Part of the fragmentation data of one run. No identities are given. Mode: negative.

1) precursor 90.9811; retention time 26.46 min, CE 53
(55.5153 72)  (55.5313 78)  (64.3317 90)  (86.0635 100)  (88.3756 96)

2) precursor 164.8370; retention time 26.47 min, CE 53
(56.0903 20)  (56.7619 22)  (58.8589 23)  (74.7647 25)  (78.9596 25)  (97.3618 22)  (164.8380 100)

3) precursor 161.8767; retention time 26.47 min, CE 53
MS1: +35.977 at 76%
(58.9891 16)  (61.9882 100)  (76.0695 17)  (91.9917 29)  (143.8665 76)  (161.8774 63)

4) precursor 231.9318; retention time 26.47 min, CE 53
(61.9883 100)  (91.9917 7)  (99.9275 9)  (129.1224 3)  (155.2001 3)

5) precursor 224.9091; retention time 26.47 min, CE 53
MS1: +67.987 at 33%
(61.9883 100)  (87.9261 41)  (91.9891 12)  (91.9939 8)  (103.9212 13)  (104.9292 72)  (105.9367 8)  (152.8806 8)  (166.7950 9)  (209.1467 8)

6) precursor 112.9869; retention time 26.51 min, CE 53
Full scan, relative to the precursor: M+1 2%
(68.9959 100)  (112.9872 3)

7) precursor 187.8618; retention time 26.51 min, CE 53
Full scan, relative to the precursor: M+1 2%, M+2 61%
(61.9884 100)  (141.8694 65)  (159.8800 44)  (187.8621 6)

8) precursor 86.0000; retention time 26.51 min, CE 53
(50.7804 12)  (53.6358 10)  (57.5704 14)  (67.0623 14)  (69.9574 14)  (86.0001 100)

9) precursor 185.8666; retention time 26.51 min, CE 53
(61.9884 100)  (91.9898 13)  (139.8741 49)  (157.8849 33)  (180.1845 8)

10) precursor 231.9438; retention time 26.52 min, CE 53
(61.9883 100)  (68.5091 4)  (71.6273 4)  (99.9270 9)  (105.5065 5)  (114.5120 4)  (121.1669 4)  (123.7143 4)  (203.2295 4)  (219.4699 4)

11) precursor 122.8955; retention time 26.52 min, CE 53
(55.0862 32)  (58.9623 35)  (94.0657 33)  (116.0178 35)  (122.8956 100)

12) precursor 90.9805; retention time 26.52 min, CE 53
(50.0520 72)  (55.1139 82)  (59.0904 100)  (59.2759 69)  (75.0883 76)

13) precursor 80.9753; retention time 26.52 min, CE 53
(55.5135 100)

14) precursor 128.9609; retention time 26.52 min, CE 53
(52.4911 7)  (53.1237 8)  (75.3634 9)  (81.7923 10)  (84.9437 100)  (91.1966 9)  (93.2361 9)

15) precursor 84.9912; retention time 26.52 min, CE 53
(53.9693 15)  (84.9913 100)

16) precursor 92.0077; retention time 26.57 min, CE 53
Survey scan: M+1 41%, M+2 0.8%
(52.6857 65)  (60.5739 69)  (66.2739 76)  (86.6817 100)

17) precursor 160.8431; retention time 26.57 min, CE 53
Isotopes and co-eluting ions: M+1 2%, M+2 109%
(52.7726 5)  (55.3582 5)  (56.4248 5)  (58.3439 7)  (61.9884 8)  (65.6668 5)  (75.6926 5)  (91.9899 9)  (132.2573 7)  (160.8434 100)

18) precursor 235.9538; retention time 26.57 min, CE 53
(61.9884 100)  (81.2554 1)  (82.6397 1)  (82.7723 1)  (99.4224 1)  (111.8006 1)  (141.1054 2)  (153.6277 1)  (166.3189 1)

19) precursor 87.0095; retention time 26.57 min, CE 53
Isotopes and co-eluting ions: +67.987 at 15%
(51.0677 64)  (53.4548 63)  (59.9830 75)  (61.8823 82)  (63.8250 76)  (70.1848 72)  (87.0095 100)

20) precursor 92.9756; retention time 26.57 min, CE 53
(56.8913 45)  (64.0067 44)  (65.0146 100)  (69.9409 46)

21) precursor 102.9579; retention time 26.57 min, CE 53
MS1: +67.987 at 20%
(57.8933 39)  (59.0136 45)  (61.9883 100)  (63.9213 38)  (76.9194 41)  (77.9948 38)  (91.9893 51)

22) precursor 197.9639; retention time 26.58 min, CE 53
(61.9883 100)  (68.9958 15)  (91.9913 5)  (103.9775 4)  (138.9440 3)

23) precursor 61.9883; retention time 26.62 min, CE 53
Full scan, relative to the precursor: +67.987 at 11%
(61.9883 100)

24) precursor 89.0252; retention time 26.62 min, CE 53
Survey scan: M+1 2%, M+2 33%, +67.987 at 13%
(50.6745 4)  (53.7141 5)  (56.4370 4)  (59.7464 4)  (84.3467 5)  (89.0251 100)

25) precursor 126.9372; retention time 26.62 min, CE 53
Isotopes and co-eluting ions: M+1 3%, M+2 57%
(56.4490 5)  (58.6234 5)  (82.9466 100)  (91.9911 11)  (124.6614 6)

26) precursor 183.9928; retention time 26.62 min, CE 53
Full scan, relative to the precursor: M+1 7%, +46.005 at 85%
(68.9959 100)  (69.9993 45)  (83.8878 4)  (112.9870 9)  (113.9835 4)  (113.9902 21)  (137.9068 5)

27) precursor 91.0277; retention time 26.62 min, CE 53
(50.9735 74)  (51.8693 70)  (54.1590 74)  (58.0705 78)  (73.8355 89)  (81.2681 90)  (83.8200 100)  (83.9437 96)

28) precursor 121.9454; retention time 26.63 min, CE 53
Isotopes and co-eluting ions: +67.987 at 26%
(61.9884 100)  (94.0312 7)  (110.9912 6)  (117.1381 6)

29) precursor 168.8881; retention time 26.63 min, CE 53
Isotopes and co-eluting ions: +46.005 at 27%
(61.9883 86)  (91.9914 30)  (101.1362 17)  (122.8956 100)

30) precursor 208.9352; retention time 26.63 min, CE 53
(55.9807 42)  (61.9884 100)  (67.0429 45)  (68.9958 81)  (91.9896 52)

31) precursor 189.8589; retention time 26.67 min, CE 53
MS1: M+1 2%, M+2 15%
(61.9883 100)  (91.9907 1)  (143.8664 55)  (161.8770 35)  (189.8592 8)

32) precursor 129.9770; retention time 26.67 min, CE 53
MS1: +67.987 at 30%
(50.0289 1)  (61.9883 100)  (64.0754 1)  (86.8819 1)  (91.9926 3)

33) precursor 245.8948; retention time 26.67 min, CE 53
(61.9883 100)

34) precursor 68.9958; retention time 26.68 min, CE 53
(51.6752 98)  (52.1690 89)  (53.2706 100)  (57.9960 87)  (59.2854 82)  (64.7532 95)

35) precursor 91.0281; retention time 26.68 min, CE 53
(50.3543 87)  (55.9968 83)  (57.9955 93)  (66.1720 77)  (71.5423 88)  (87.3761 100)

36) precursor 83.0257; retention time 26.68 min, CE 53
(63.8375 9)  (67.0513 8)  (73.2853 8)  (83.0255 100)

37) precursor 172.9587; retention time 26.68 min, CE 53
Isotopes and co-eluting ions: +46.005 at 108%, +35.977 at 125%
(61.9882 8)  (72.9565 8)  (76.9704 29)  (91.9904 14)  (94.9815 11)  (128.8795 24)  (154.9487 100)

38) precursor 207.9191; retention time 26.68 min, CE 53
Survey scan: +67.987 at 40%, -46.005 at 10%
(60.0334 6)  (61.9883 100)  (67.0083 6)  (91.9905 10)  (131.9027 7)  (195.0614 7)

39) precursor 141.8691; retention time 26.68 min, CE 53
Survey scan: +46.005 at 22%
(53.6135 59)  (61.4628 79)  (71.1277 61)  (80.1260 67)  (91.9900 100)

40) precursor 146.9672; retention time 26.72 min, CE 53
(61.9884 100)

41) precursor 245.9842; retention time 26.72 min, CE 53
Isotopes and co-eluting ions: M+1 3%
(61.9883 100)  (91.9219 1)

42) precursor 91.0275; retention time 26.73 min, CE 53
(50.9518 95)  (52.1044 94)  (55.1611 95)  (70.8069 100)

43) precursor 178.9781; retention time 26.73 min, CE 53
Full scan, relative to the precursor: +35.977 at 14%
(84.9913 100)  (87.9096 10)  (90.8864 9)  (91.9884 12)  (91.9929 17)  (99.1336 10)

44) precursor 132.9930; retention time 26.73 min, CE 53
(53.9509 7)  (68.9958 100)  (91.9921 11)  (112.9869 18)

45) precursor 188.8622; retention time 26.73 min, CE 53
(51.0233 5)  (61.9883 100)  (74.9516 5)  (100.8808 5)  (124.8924 34)  (124.9329 5)  (142.8701 15)  (160.8810 11)  (163.8239 6)  (180.8684 7)

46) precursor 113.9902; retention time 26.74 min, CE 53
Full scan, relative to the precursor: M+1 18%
(68.9959 97)  (69.9992 100)  (86.7511 28)  (87.2382 29)  (91.9904 41)  (93.6508 26)

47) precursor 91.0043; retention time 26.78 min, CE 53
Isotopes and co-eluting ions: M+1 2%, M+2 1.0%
(52.2790 84)  (58.8277 89)  (64.7409 88)  (71.2085 100)

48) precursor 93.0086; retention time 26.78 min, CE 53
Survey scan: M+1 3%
(65.0146 100)  (65.9989 48)  (93.0102 72)

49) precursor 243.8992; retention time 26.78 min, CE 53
(61.9884 100)  (89.9264 4)  (91.9904 1)  (103.9215 4)  (151.9148 2)  (197.9072 2)  (243.9001 4)

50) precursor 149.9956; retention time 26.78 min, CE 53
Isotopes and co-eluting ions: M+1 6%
(106.0060 55)  (141.1097 59)  (145.8152 57)  (149.9958 100)

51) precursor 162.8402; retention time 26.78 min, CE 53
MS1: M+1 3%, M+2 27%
(61.9883 70)  (98.0019 5)  (118.9942 8)  (119.0604 5)  (162.8405 100)

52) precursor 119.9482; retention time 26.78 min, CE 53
(61.9883 100)  (72.1190 2)  (72.6579 2)  (79.3571 2)  (79.8679 2)  (99.5587 2)  (106.6121 2)  (115.4088 2)

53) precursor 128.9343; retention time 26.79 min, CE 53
(63.5189 8)  (77.5821 8)  (84.9437 100)  (91.6458 8)  (91.9909 19)

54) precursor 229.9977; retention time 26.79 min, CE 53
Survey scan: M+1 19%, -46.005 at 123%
(61.9883 6)  (68.9958 100)  (69.9993 36)  (91.9913 4)  (112.9873 11)  (113.9903 18)  (178.1626 4)  (183.9935 5)  (186.7726 4)

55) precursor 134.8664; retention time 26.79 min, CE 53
(50.3319 4)  (51.1858 4)  (53.6499 5)  (56.2144 5)  (59.6330 5)  (61.6596 5)  (69.3118 5)  (82.5208 5)  (91.9930 5)  (134.8666 100)

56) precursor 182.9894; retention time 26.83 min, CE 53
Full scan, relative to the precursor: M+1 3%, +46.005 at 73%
(68.9959 100)  (112.9871 29)

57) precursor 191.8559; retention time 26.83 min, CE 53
(61.9884 100)  (62.9732 4)  (63.9926 8)  (67.9741 4)  (70.9377 4)  (145.8635 49)  (163.8743 34)

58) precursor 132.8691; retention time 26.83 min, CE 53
(68.9959 81)  (78.9437 5)  (91.9929 12)  (112.9869 17)  (132.8693 100)

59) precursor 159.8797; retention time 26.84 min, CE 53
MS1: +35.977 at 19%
(50.0782 4)  (61.9884 100)  (79.9138 5)  (91.9912 5)  (105.9896 5)  (141.8695 41)  (159.8794 34)

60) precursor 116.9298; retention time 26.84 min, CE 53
(57.3378 7)  (59.3504 7)  (73.4702 7)  (96.7492 8)  (99.9269 100)  (100.0317 9)  (116.9301 54)

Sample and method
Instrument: Thermo Q Exactive Orbitrap
Sample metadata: run type: blank
Study: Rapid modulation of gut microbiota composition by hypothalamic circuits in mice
